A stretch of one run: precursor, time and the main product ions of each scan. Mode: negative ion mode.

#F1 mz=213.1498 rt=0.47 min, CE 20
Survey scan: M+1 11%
178.905 100

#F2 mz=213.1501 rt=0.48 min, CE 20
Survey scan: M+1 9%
183.145 93
184.139 91
195.137 100
198.924 65
213.146 65

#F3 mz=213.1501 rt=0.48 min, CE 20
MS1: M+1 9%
136.926 100

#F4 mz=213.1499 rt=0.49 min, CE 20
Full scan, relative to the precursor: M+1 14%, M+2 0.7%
183.141 100

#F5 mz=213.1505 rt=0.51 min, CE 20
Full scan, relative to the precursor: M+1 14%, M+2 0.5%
138.616 100
176.843 74

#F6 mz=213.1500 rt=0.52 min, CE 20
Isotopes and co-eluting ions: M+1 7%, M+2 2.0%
196.925 100

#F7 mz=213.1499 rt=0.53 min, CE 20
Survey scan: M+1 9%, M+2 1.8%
179.897 100

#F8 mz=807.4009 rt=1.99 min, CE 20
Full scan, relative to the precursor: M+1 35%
102.297 40
236.172 78
790.344 40
807.406 100

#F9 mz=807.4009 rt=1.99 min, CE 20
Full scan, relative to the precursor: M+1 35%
181.993 100
204.004 39
335.799 37
489.115 37

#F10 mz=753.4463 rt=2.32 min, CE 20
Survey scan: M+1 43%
211.131 100
213.139 19
249.181 7
253.094 8
277.210 54
277.227 17
278.228 11
400.771 7
447.229 7
448.228 38
513.302 13
707.489 7
708.352 12

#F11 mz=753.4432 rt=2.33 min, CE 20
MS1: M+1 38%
129.025 17
144.030 12
193.124 32
208.092 8
211.140 73
235.075 9
277.222 100
278.212 14
355.654 28
447.240 15
478.264 10
707.451 9
708.455 8

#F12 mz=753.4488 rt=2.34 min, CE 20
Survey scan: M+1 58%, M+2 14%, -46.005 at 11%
211.135 87
212.138 7
249.184 6
252.085 8
277.186 12
277.216 100
277.249 9
277.744 6
278.219 29
279.225 9
293.203 10
302.350 6
326.217 6
447.228 6
448.241 5
514.038 18
514.323 7
707.437 6
707.478 14
708.436 8
708.483 6
709.467 7
753.450 26

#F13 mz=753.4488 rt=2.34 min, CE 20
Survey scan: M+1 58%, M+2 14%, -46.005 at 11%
211.142 38
221.171 27
249.194 13
253.094 30
265.149 16
277.202 100
277.222 67
278.212 11
278.226 13
279.226 23
293.174 45
297.181 17
447.218 13
707.415 19
707.453 28

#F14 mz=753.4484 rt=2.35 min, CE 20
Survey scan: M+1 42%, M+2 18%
110.976 24
175.030 18
176.846 36
184.071 17
193.153 18
195.813 26
211.139 55
212.141 22
217.145 17
237.115 17
253.101 20
277.220 100
279.227 22
307.187 45
325.217 17
395.243 17
429.226 28
447.209 16
707.449 48
708.431 17
713.208 15

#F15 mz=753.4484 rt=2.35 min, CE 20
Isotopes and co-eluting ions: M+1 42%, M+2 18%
120.874 10
211.138 100
235.081 11
277.221 73
278.224 20
279.219 12
279.241 12
293.171 20
297.173 18
447.236 13
707.437 18

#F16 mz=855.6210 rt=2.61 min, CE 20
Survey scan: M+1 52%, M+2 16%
225.006 79
427.309 70
428.293 47
575.268 22
576.280 24
660.131 20
853.480 100

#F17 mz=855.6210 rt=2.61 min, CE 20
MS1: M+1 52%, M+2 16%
225.003 100
341.053 41
369.279 18
398.157 15
427.328 17
427.358 18
428.308 26
583.413 15
853.477 26

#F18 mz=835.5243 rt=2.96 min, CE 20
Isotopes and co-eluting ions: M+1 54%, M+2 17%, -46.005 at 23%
161.048 18
235.076 9
253.097 73
275.207 37
277.219 100
278.198 9
291.191 40
293.174 12
293.200 61
294.213 20
313.224 10
501.419 9
513.319 11
513.504 20
529.313 22
553.427 10
562.228 52
719.427 10
769.662 11
771.922 16
788.522 11
789.553 12
791.529 12
800.503 13

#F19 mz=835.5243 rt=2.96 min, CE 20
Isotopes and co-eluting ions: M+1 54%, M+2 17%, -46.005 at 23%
158.925 59
195.144 20
224.157 16
239.168 30
255.228 27
262.998 19
277.198 63
277.216 100
278.225 90
279.221 21
293.212 42
294.214 18
339.253 33
381.262 25
721.461 24
773.515 22

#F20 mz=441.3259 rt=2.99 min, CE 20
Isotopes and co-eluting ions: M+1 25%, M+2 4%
309.277 77
383.365 16
383.425 100
383.658 18

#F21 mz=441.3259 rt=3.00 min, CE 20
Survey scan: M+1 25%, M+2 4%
173.049 100
309.283 39
327.289 37
383.323 53

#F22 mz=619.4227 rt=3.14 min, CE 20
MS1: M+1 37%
571.064 100

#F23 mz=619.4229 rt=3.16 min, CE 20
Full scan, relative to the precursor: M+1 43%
385.233 100

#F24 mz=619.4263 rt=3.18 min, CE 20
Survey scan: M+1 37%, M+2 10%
152.856 100

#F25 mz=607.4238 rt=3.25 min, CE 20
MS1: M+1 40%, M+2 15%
110.865 75
424.837 83
466.619 100

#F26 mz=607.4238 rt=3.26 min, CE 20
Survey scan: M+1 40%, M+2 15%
502.545 100
565.211 52

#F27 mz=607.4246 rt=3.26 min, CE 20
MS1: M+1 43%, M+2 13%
112.662 100
291.923 59
444.916 56
460.147 100

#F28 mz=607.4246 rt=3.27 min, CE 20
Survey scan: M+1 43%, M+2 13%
211.148 100

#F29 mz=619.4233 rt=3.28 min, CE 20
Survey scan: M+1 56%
479.066 100

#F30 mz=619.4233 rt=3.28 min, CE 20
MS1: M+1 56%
152.994 100

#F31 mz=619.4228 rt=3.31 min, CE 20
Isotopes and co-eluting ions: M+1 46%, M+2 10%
563.274 100

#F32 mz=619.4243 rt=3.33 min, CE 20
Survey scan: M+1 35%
184.142 100

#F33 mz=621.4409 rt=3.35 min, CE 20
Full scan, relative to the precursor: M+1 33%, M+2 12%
565.259 100

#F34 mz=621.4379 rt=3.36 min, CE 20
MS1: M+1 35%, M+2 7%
261.678 100

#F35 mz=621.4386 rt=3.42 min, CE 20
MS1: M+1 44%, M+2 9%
194.929 100

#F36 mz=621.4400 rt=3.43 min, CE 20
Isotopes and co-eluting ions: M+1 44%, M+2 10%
137.008 100

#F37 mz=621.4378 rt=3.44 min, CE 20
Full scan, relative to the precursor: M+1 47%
620.488 100

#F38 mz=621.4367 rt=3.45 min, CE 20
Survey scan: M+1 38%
179.071 100

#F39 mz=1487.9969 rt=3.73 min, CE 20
279.238 2
507.279 8
508.285 2
743.403 2
743.488 100
743.733 3
744.502 35
745.497 2
879.820 3
1487.989 7

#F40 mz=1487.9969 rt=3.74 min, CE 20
507.271 17
508.276 3
707.454 3
711.485 2
743.495 100
744.491 32

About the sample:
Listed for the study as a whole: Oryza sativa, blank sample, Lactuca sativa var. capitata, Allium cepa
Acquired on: Waters Xevo G2 Q-Tof
Sample: organism: Cichorium endivia; growth med: soil (promix and vermiculite); tissue: leaf, stem
Dataset: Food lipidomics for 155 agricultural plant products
